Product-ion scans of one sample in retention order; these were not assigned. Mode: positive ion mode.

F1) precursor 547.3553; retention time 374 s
97.1025;35
125.0965;89
153.0917;23
163.1133;18
171.1030;31
189.1132;33
191.1048;36
193.1211;45
217.1435;30
227.1286;46
233.1167;18
245.1386;28
249.1509;26
349.2002;20
369.2239;18
387.2392;65
429.2595;18
431.2753;94
432.2814;25
433.2677;22
433.2939;43
475.3060;20
489.3208;19
511.3298;20
529.3517;25
544.3382;30
545.3466;496
547.3624;999

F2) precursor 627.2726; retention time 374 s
125.0956;223
127.0770;114
171.1007;184
191.1032;111
209.1182;123
213.0445;128
213.1126;396
227.0601;162
227.1290;890
228.1325;155
245.0698;128
249.0647;149
249.1478;111
263.0803;177
301.0958;143
333.2068;120
439.1635;816
439.2378;131
440.1689;232
453.1796;350
457.1756;459
471.1920;150
542.0145;159
624.0381;711
624.3176;372
624.3835;237
625.3599;651
627.2728;999

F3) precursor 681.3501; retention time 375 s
125.0978;26
153.0916;23
165.0917;25
171.1016;22
184.0736;26
191.1056;22
211.0944;88
213.1108;23
227.1275;55
228.1329;23
267.1217;51
283.1599;38
291.1573;22
293.1776;23
351.2141;20
365.1992;28
437.2163;101
438.2217;44
439.2270;28
493.2445;142
494.2438;47
495.1979;30
563.3617;18
645.2921;34
678.3888;86
679.3354;255
679.4138;142
681.3495;999

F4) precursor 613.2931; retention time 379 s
125.0969;68
147.1184;48
149.0961;55
171.1047;112
195.0990;61
209.1156;54
227.0626;64
227.1301;340
245.0730;104
245.1398;62
263.0798;184
267.0952;48
283.0851;126
301.0971;131
387.1748;83
411.2062;67
425.1866;999
426.1920;209
427.1909;47
443.1989;108
453.1851;339
454.1862;92
455.1955;62
471.1930;107
610.3245;138
610.3690;107
611.3395;507
613.2921;703

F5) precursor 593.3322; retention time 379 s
97.1022;115
125.0965;205
143.1082;76
171.1029;229
183.1008;98
189.1137;117
193.1222;62
211.0945;299
227.1277;342
245.1369;52
249.1097;58
251.1259;64
275.1250;72
309.1694;55
351.2192;76
369.2291;105
377.1972;156
387.2386;230
409.2220;999
410.2234;106
415.2322;115
435.2401;68
437.2160;498
535.2910;61
557.3322;62
590.3645;96
591.3271;393
593.3347;453

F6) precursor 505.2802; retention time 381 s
95.0878;28
99.0811;32
107.0875;46
121.1017;29
123.0809;43
125.0982;83
145.1025;31
149.0949;82
151.1128;34
207.1383;41
221.1528;44
249.1463;30
277.1831;30
317.1732;722
318.1752;120
319.1806;65
333.2074;31
351.2160;29
364.2182;28
389.2296;44
405.2247;29
445.2981;29
487.3336;41
489.3278;29
502.2904;70
503.3003;999
503.3308;650
505.2848;405

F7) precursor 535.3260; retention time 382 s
109.1013;49
118.0859;66
119.0855;124
125.0957;47
161.0955;44
163.1132;42
165.0899;53
177.0561;46
191.1055;63
249.1465;58
265.1429;47
277.1783;98
293.1801;44
317.1763;75
319.1879;105
331.1878;58
333.1712;48
333.2055;66
347.2226;43
435.2711;68
475.2644;48
477.2879;47
532.2659;46
532.3076;86
532.3721;233
533.3130;619
533.3837;999
535.3260;641

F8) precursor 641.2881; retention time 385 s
125.0956;63
151.1145;36
167.0675;38
171.1017;75
189.1131;39
209.1175;58
213.1096;32
227.0592;105
227.1290;768
228.1310;105
245.0707;200
263.0804;171
264.0827;40
283.0847;65
301.0965;126
331.1863;40
335.2224;173
397.1579;74
397.2237;39
415.1667;94
453.1806;999
454.1841;224
467.1910;32
471.1933;301
472.1960;79
638.3799;133
639.3575;223
641.2874;940

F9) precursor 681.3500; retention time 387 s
123.0430;15
137.0596;16
167.1046;14
184.0705;16
209.1186;16
211.0949;33
227.1278;32
245.1377;13
251.1291;12
267.1231;76
268.1228;19
279.1515;13
283.1543;19
305.1405;25
335.2219;26
336.2211;14
365.2266;12
393.2426;12
437.2157;78
438.2200;18
493.2422;161
494.2460;37
495.2564;15
563.3583;14
565.3652;14
678.4105;47
679.3816;134
681.3488;999

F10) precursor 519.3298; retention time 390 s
135.0823;27
153.0924;33
163.1134;41
165.0919;35
189.1225;25
237.1136;26
249.1462;38
275.1264;42
319.1871;69
333.2083;35
335.1806;56
335.2190;38
361.1970;33
361.2343;28
363.1830;25
375.2201;31
377.2298;44
403.2127;41
403.2513;28
419.2427;31
459.2689;32
461.2528;25
461.2853;34
501.3232;26
516.3047;43
517.3143;586
517.4017;41
519.3307;999

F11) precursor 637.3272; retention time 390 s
145.1028;38
151.1117;32
165.0918;33
191.1043;41
211.0941;49
223.0972;41
227.1286;56
239.1283;46
245.1372;43
251.1226;31
291.1554;33
309.1710;33
311.1380;31
333.2061;41
335.1859;90
349.1919;30
393.2272;38
419.2454;77
437.2129;80
438.2159;32
449.2157;139
450.2207;43
451.2435;39
463.2309;41
577.3331;32
634.3618;133
635.3776;392
637.3263;999

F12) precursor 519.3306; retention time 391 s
123.0826;31
125.0958;42
133.1021;36
147.1167;32
159.1158;33
163.0737;38
173.1357;28
189.1190;29
193.1233;47
233.1148;41
293.1357;31
293.1813;37
301.1422;38
319.1886;73
331.1951;28
333.2060;91
334.2047;29
335.2190;60
361.1978;44
363.2135;32
403.2475;98
419.2431;31
501.2937;29
516.3007;64
516.3734;32
517.2792;288
517.3184;552
519.3289;999

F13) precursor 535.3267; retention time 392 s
123.0415;100
125.0985;58
127.1120;49
153.0918;75
161.0603;48
163.1123;51
175.0727;63
191.1062;53
193.1217;44
249.1475;87
275.1252;514
276.1331;68
317.1364;81
319.1878;72
335.1877;54
375.2124;47
417.2256;72
417.2624;47
419.2443;59
419.2805;53
433.2582;53
531.3593;44
532.3243;112
532.3700;496
533.3128;716
533.3487;677
533.3797;932
535.3277;999

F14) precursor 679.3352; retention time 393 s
123.0414;21
125.0965;30
153.0939;23
184.0720;22
189.1152;21
207.1010;25
211.0933;87
227.1286;49
228.1334;21
247.1330;20
249.1100;20
249.1472;34
265.1021;29
281.1388;28
335.2214;69
363.2140;26
365.1982;43
365.2357;28
367.2050;21
379.2101;21
437.2176;93
451.2281;22
491.2262;125
492.2306;42
637.3553;23
676.3752;70
677.3972;185
679.3339;999

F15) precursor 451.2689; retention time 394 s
93.0716;46
101.0595;39
107.0872;44
123.0798;63
125.0595;47
161.0918;47
163.1138;45
191.0726;44
195.0971;54
211.0951;130
249.1085;42
263.1628;646
264.1703;86
265.1712;47
267.1391;53
283.0839;41
317.2087;56
333.2015;68
335.1833;54
351.1800;54
403.2522;57
405.2655;47
448.2428;78
448.2787;112
448.3208;62
449.2521;355
449.2891;999
451.2680;574

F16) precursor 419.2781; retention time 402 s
91.0554;15
93.0733;18
97.0664;14
109.0987;14
123.0809;17
125.0988;18
131.0878;20
145.1015;15
171.1035;33
177.1227;13
183.0334;14
223.0960;16
227.1303;44
227.1762;14
229.1450;30
245.1349;18
249.1103;17
249.1487;20
251.1318;14
263.1216;15
277.1537;14
295.1545;17
319.1118;13
361.2371;13
401.2633;54
417.2281;61
417.2622;132
419.2776;999

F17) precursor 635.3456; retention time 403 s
153.0912;65
191.1087;45
193.1213;65
211.1017;44
227.1282;78
245.1350;40
249.1104;204
249.1491;61
307.1868;46
337.1072;42
337.2002;41
351.2178;64
409.2200;86
417.2256;54
433.2690;50
445.2574;39
447.2374;185
448.2362;55
475.2312;72
475.2669;41
519.2926;50
519.3274;49
591.3342;41
632.3471;82
632.3932;83
632.4292;83
633.3650;603
635.3466;999

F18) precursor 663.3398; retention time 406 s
97.0660;11
123.0421;10
125.0971;10
151.1127;11
163.1118;14
165.0892;10
171.1016;23
209.1182;12
211.0934;34
227.1290;52
249.1111;180
250.1135;22
251.1233;14
335.1857;12
393.2631;13
415.2407;10
421.2753;10
437.2180;91
438.2187;23
449.2594;10
475.2343;163
476.2365;54
477.2392;15
503.2968;11
545.3364;10
660.3786;24
661.3918;97
663.3401;999

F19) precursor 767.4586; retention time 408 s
109.1030;9
171.1021;12
181.1214;11
207.1397;10
209.1179;12
211.0944;21
227.1267;41
251.1267;16
335.2185;12
351.2083;11
353.2314;39
391.2586;9
393.2318;9
393.2652;10
415.2377;11
437.2168;52
438.2210;12
439.2398;9
453.1992;10
579.3539;116
580.3572;27
581.3371;12
749.4544;24
750.4447;10
763.4429;9
764.4355;45
765.4419;132
767.4603;999

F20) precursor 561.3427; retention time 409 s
125.0959;40
133.1014;37
171.1022;39
191.1063;44
193.1216;42
227.1300;55
245.1384;86
249.1504;42
265.1438;36
277.1754;43
335.1850;59
345.2043;60
347.2182;42
363.2165;45
377.2271;43
401.2330;91
402.2321;49
419.2436;75
421.2610;98
443.2429;46
445.2567;113
446.2559;50
447.2725;91
503.3007;91
505.3149;64
558.3380;54
559.3291;500
561.3421;999

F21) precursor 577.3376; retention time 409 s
125.0953;84
153.0916;70
171.1014;124
177.0896;102
191.1057;96
193.1225;95
227.1292;176
245.1376;117
249.1477;119
275.1302;126
277.1768;146
313.2763;69
314.2775;273
335.1857;104
337.1980;84
361.2012;163
363.2148;211
391.2481;69
419.2411;93
420.2416;72
421.2611;95
461.2767;102
463.2610;74
521.3089;114
574.3079;75
574.3472;163
575.3265;790
577.3362;999

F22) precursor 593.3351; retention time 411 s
123.0410;87
125.0969;107
138.0906;146
161.0582;114
167.1036;88
171.1037;99
175.0739;127
209.1149;107
211.0980;84
275.1259;999
276.1275;149
283.0197;97
313.2758;113
349.1976;102
377.1967;171
378.1987;97
402.2359;144
415.2241;121
433.2550;103
435.2386;86
441.2101;90
455.2244;116
576.3231;88
577.3354;86
590.3396;261
590.3840;260
591.3508;867
593.3370;806

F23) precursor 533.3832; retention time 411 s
105.0698;14
193.1207;14
195.1015;16
317.1737;18
318.1769;14
415.2861;17
419.2408;38
530.3569;56
531.2996;91
531.3678;659
533.3840;999

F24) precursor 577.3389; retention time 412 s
125.0970;91
165.0895;71
177.0902;85
193.1216;75
227.1265;70
249.1462;86
275.1267;110
277.1436;65
277.1791;76
313.2728;130
314.2773;171
361.1976;133
363.2136;126
375.2158;80
417.2286;63
419.2444;100
421.2521;89
433.2222;76
435.2364;106
459.2408;90
459.2812;77
461.2569;120
463.2682;96
517.2753;94
574.3477;126
575.3238;699
575.3561;630
577.3382;999

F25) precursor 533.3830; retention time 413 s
125.0965;20
133.1019;13
245.1390;13
317.1772;40
318.1781;16
319.1912;13
347.2199;14
415.2868;37
417.2585;19
419.2419;19
530.3594;50
531.3683;650
533.3840;999

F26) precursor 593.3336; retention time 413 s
123.0418;145
125.0970;145
161.0573;210
163.0759;138
167.1052;101
175.1116;89
191.1004;99
193.0852;78
209.1157;90
227.1281;122
249.1470;100
265.1428;86
275.1265;791
276.1310;128
283.0237;91
313.2805;81
375.2177;103
377.1960;82
385.1841;85
402.2332;114
403.2466;89
415.2249;79
435.2737;81
559.2868;206
575.3210;161
590.4103;278
591.3520;904
593.3351;999

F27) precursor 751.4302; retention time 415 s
123.0812;34
163.0730;43
165.0948;34
171.1020;56
181.0825;33
189.1158;34
227.1311;92
245.1397;70
265.1423;32
333.1689;31
335.1833;50
337.2014;43
351.1809;36
369.2287;38
383.2096;36
387.2413;37
391.2459;92
399.2349;40
423.1964;54
425.2573;36
435.2408;37
437.2047;31
577.3378;50
635.3734;39
735.4550;38
748.4724;94
749.4174;382
751.4272;999

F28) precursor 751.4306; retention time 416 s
123.0430;49
125.0991;55
151.1117;48
153.0903;51
163.1117;58
189.1167;50
207.1373;53
213.1137;52
225.1142;55
227.1271;130
277.2110;47
353.1931;41
381.2283;47
391.2421;78
393.2224;43
417.2272;50
421.2507;54
423.2009;48
439.2398;42
521.3145;46
565.3378;85
577.3345;51
593.3374;60
731.3906;50
747.4105;55
748.4511;175
749.4424;623
751.4250;999

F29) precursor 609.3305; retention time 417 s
123.0431;86
125.0949;112
137.0960;85
139.1113;72
143.1068;75
145.1018;91
155.1056;86
157.0887;81
193.1183;131
211.0927;96
221.1243;78
227.1277;221
251.1270;67
265.1403;68
335.1827;80
391.2193;131
391.2495;176
392.2534;94
421.2153;73
423.2418;84
439.2431;69
451.2297;73
455.2282;341
493.2462;86
606.3410;226
606.3788;264
607.3518;999
609.3320;810

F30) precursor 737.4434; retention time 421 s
163.0771;44
171.1004;83
184.0711;51
189.1111;49
191.1074;52
209.1162;63
211.0966;53
227.1283;190
228.1311;46
253.1441;42
333.2005;52
351.2186;47
381.2322;80
397.2220;47
409.2225;77
409.2502;50
415.2367;66
421.2595;50
549.3412;81
551.3182;46
577.3488;54
579.3497;44
593.3420;41
619.3721;45
733.4242;52
734.4539;232
735.4316;600
737.4450;999

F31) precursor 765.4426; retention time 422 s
121.1023;21
125.0948;21
155.1060;20
167.1089;21
171.1021;34
207.1396;21
211.0944;28
227.1270;93
245.1397;22
251.1254;29
277.2099;19
349.1976;19
351.2193;40
391.2496;61
392.2537;24
415.2332;37
437.2155;54
438.2145;25
451.2726;25
455.2268;25
563.3503;18
577.3392;98
578.3441;33
579.3511;57
581.2748;26
762.4592;78
763.4246;268
765.4438;999

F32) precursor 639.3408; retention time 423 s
121.1014;42
125.0964;65
133.0993;53
153.0928;44
167.1065;30
171.1023;68
184.0741;138
211.0992;50
223.0974;30
223.1333;52
227.1307;72
239.1267;82
277.2122;30
423.2006;85
424.2025;30
435.2367;33
437.2170;59
449.2550;84
451.2306;164
452.2420;55
465.2489;89
465.2888;36
466.2556;47
595.3134;40
636.3817;123
636.4153;131
637.3595;591
639.3389;999

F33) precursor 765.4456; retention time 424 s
123.0426;33
125.0957;23
171.1029;31
211.0942;19
227.1287;115
228.1337;20
293.2151;21
295.1563;18
351.2151;38
391.2531;25
416.2475;18
417.2617;18
433.2560;18
437.2180;57
503.2978;18
576.3291;24
577.3393;88
578.3445;36
579.3519;20
580.3577;20
605.3683;17
609.3240;17
747.4292;23
749.4426;20
761.4385;23
762.4487;74
763.4349;252
765.4439;999

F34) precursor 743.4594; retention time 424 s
107.0843;72
125.0969;159
133.1021;76
153.0925;96
171.1022;357
189.1127;211
211.1329;90
227.1292;999
228.1313;121
245.1399;106
275.1970;97
293.2136;212
381.2306;67
391.2511;86
397.2260;354
399.2401;193
400.2457;72
415.2354;410
416.2366;136
437.2527;109
455.2691;115
519.3401;86
537.3507;103
551.3275;86
569.3329;161
740.4142;122
740.4659;262
741.4347;344

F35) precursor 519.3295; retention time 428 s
107.0885;61
109.1028;61
123.0420;48
125.0960;62
135.1143;58
145.1001;70
147.1167;51
149.1003;55
163.1114;87
167.0723;60
181.1240;59
191.1020;82
191.1469;64
195.0971;57
233.1129;51
249.1474;58
275.1674;48
309.1651;61
317.1756;85
333.1643;60
333.2051;80
335.2151;60
365.2287;48
401.2309;108
516.3010;86
516.3767;233
517.3144;999
519.3314;999

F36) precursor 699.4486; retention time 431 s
107.0882;12
125.0953;30
133.0992;17
145.1038;12
155.1064;12
171.1039;33
175.1097;15
187.1102;13
189.1126;13
193.1250;13
222.1279;14
227.1301;35
245.1385;13
291.1887;14
293.2161;14
365.1374;13
383.2097;13
391.2441;12
411.2431;13
429.2600;15
441.3628;13
509.3462;12
511.3352;15
679.3873;20
695.3995;12
696.4373;34
697.4261;117
699.4477;999

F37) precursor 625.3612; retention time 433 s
393.9742;24
475.9962;23
477.9927;47
540.0107;118
541.0131;22
558.0212;35
622.0324;999
623.0359;254
623.3772;22
625.3604;57

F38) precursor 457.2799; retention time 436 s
97.0658;31
107.0844;25
109.1018;28
111.0833;27
121.1028;29
125.0983;44
141.0895;29
147.1159;27
151.1504;26
153.0904;34
154.9304;45
155.1059;28
165.1284;29
173.1322;31
191.1087;36
193.1217;25
199.1493;27
221.1117;30
229.0754;44
235.1307;29
295.2234;25
333.2046;27
341.2115;29
351.2160;68
455.2470;36
455.2883;40
455.3422;34
457.2794;999

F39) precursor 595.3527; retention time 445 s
109.0656;26
123.0433;55
125.0980;23
133.0862;21
135.1161;21
151.1132;26
163.1137;23
166.0953;39
171.1006;21
177.1166;27
179.1079;20
205.1232;23
207.1375;21
209.1180;25
219.1393;22
227.1292;24
265.1411;37
337.2097;21
365.1451;49
451.2273;23
495.2548;24
517.3755;28
523.2949;26
592.3558;88
592.3925;66
593.3633;259
593.6828;56
595.3525;999

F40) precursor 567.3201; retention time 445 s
109.0642;39
125.0970;77
127.1119;35
133.0866;51
135.0800;32
157.0954;37
177.1127;38
177.1286;35
195.1010;34
197.0779;40
211.0927;32
227.1286;80
247.2119;53
251.1250;43
357.2281;33
365.1386;36
371.2436;42
379.2097;128
393.2249;142
423.2009;86
447.2746;36
449.2984;36
451.2344;43
563.9924;60
564.3282;260
564.6594;42
565.3715;663
567.3204;999

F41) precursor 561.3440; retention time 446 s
121.0654;63
123.0424;68
155.1063;61
191.1041;108
193.1213;73
235.1298;62
249.1463;77
261.1456;69
345.2069;271
347.2200;128
359.2203;93
363.1781;60
363.2181;73
375.2155;71
403.2467;98
419.2408;103
421.2578;90
435.2363;64
445.2639;68
447.2751;92
503.3022;103
515.3774;80
536.6481;96
536.9888;68
537.3220;72
559.3271;481
559.3654;332
561.3445;999

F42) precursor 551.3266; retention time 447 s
125.0958;51
153.0924;32
163.1130;35
165.0921;35
171.1034;35
189.1158;40
192.1382;26
193.1227;191
207.1031;28
209.0813;51
227.1276;37
245.1398;38
291.2024;27
333.1985;26
335.1850;36
335.2184;34
349.2026;35
351.2175;32
391.2157;41
392.2197;28
407.2061;32
433.2586;41
435.2686;29
531.3508;32
548.3654;307
549.3446;467
549.6489;45
551.3254;999

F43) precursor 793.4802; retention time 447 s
89.0620;15
133.0857;36
147.0814;11
149.0963;19
165.0925;13
166.0913;18
171.1022;16
181.0867;11
227.1273;43
235.1365;15
247.2093;12
261.1893;14
291.2398;11
317.2075;19
351.2275;11
434.2291;11
437.2142;16
449.2852;14
451.2361;16
537.3795;13
595.3338;12
727.4376;17
737.4692;12
759.4354;13
789.4629;14
790.4645;49
791.4632;133
793.4792;999

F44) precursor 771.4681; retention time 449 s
89.0619;19
107.0863;30
119.0866;23
123.0790;24
125.0962;41
133.0864;25
183.1060;26
189.1109;41
191.1098;26
227.1290;94
228.1342;21
245.1383;42
267.1810;21
355.2116;20
411.2469;21
415.2402;27
448.2730;21
455.2315;21
583.3553;21
585.3725;20
641.2876;28
705.4338;29
705.9358;21
713.4149;21
767.4525;32
768.4601;155
769.4598;153
771.4672;999

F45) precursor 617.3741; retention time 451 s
89.0612;14
133.0887;21
171.1012;15
177.1140;14
227.1268;23
287.9479;15
289.9448;28
290.9276;20
291.9406;21
309.9581;17
331.9557;38
351.9590;23
353.9540;20
371.2487;16
393.9731;72
401.2317;16
413.9783;46
415.9795;51
455.9893;71
475.9963;64
477.9903;121
503.3394;14
540.0098;335
558.0199;125
614.3841;19
615.3585;79
615.3892;73
617.3730;999

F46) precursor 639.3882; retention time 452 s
89.0631;12
121.0636;11
133.1046;12
135.1163;17
151.1111;18
163.1123;11
173.1301;10
177.0896;13
177.1125;12
181.1237;14
193.1200;10
213.1108;12
227.1292;23
227.1987;15
229.1616;11
233.1168;18
247.2071;15
267.1184;17
305.1832;12
349.1957;13
393.2231;14
449.2598;16
451.3273;13
573.3441;11
636.3795;43
636.4247;33
637.3652;152
639.3870;999

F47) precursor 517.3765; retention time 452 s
97.1011;15
105.0700;8
125.0973;29
171.1020;22
189.1138;15
193.1205;9
227.1289;26
233.1169;8
245.0713;9
245.1399;20
249.1074;12
311.2617;14
401.2291;11
419.2410;12
481.3540;10
495.2602;10
514.3140;8
514.3582;22
515.3015;47
515.3751;373
517.3798;999

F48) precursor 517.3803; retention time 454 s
121.1020;8
125.0964;11
151.0721;8
161.0976;7
171.1020;19
227.1305;26
245.1379;15
249.1467;10
311.2584;16
312.2653;6
353.1986;6
401.2397;8
433.2953;7
481.3592;7
499.3765;7
514.3621;22
515.3052;29
515.3733;298
517.3817;999

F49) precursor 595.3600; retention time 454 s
107.0855;42
123.0440;64
125.0954;52
133.1019;47
135.0830;40
145.1028;50
149.0953;44
153.0926;50
161.1329;45
175.1124;38
177.0916;40
191.1042;59
225.1105;45
227.1286;51
245.0687;54
263.0835;49
317.2104;45
319.2257;57
389.2798;48
407.2931;45
409.1936;67
427.2046;77
577.3907;98
578.3975;37
592.3193;48
592.3957;144
593.3679;335
595.3596;999

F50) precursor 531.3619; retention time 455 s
97.1010;31
109.1015;39
125.0967;83
127.1127;25
147.1164;21
153.0922;37
171.1030;111
189.1140;38
193.1253;20
201.1484;55
227.1309;73
245.1372;42
249.1463;39
343.2481;31
369.2281;33
371.2431;38
372.2484;29
387.2416;58
413.2676;26
415.2858;152
416.2887;37
431.2839;26
473.3281;42
513.3563;31
528.3404;39
529.3523;505
529.8219;144
531.3682;999

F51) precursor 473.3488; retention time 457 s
79.0565;12
81.0718;16
93.0725;15
95.0851;19
107.0855;14
109.0632;15
121.1013;27
123.1168;16
133.1006;21
135.1157;17
137.1305;16
153.0902;13
195.1002;13
293.2094;15
315.1955;15
317.2110;15
331.2241;14
333.1694;12
416.2938;12
429.3083;13
470.2969;13
471.2810;40
471.3139;53
473.3474;999

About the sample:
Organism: Homo sapiens
MS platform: maXis
Study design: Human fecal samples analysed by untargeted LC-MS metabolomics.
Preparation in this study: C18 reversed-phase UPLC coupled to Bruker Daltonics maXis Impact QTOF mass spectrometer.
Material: feces
Method: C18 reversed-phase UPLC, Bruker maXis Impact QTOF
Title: ONR - Human- QTOF
MassIVE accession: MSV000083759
